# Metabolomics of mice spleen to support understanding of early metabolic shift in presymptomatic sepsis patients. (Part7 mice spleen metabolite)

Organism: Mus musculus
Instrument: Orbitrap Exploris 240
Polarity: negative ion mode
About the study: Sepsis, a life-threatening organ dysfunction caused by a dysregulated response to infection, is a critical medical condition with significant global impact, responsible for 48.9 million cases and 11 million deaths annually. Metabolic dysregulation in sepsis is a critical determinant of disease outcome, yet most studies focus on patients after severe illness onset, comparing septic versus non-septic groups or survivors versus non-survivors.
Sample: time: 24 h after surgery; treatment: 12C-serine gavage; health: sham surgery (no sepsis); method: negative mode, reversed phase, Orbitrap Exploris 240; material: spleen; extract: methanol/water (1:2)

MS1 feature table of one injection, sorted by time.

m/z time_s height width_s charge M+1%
754.740 835 4.4e4 49 - -
114.949 835 4.3e4 36 - -
266.896 835 3.8e4 3 - -
330.899 835 3.7e4 16 - -
308.863 836 3.7e4 5 - -
224.909 837 4.5e4 52 - -
669.750 837 3.7e4 6 - -
231.871 837 3.7e4 25 - -
102.934 838 7.6e4 4 - -
527.808 838 4.3e4 88 - -
212.921 839 6.3e4 36 - -
294.869 839 4.7e4 68 - -
260.902 839 3.7e4 18 - -
159.887 839 3.9e4 10 - -
500.784 839 3.8e4 33 - -
136.892 841 3.7e4 3 - -
619.767 841 4.8e4 19 - -
175.962 842 6.1e4 20 - -
209.919 842 4.9e4 6 - -
550.799 843 4.3e4 67 - -
349.867 845 5.4e4 11 - -
156.895 846 3.6e4 12 - -
219.951 847 1.3e5 32 - -
582.881 847 5.3e4 60 - -
186.934 847 3.8e4 32 - -
350.858 847 3.7e4 8 - -
89.941 847 3.6e4 21 - -
561.865 848 4.7e4 24 - -
306.908 849 4.0e4 20 - -
793.691 849 3.9e4 20 - -
223.902 849 1.4e5 35 - -
222.841 849 4.4e4 14 - -
619.766 849 4.3e4 5 - -
398.887 849 3.9e4 8 - -
219.951 850 1.4e5 9 - -
176.949 850 4.4e4 64 - -
292.883 850 3.8e4 7 - -
184.890 850 3.8e4 9 - -
191.932 851 4.6e4 36 - -
462.878 852 8.3e4 29 - -
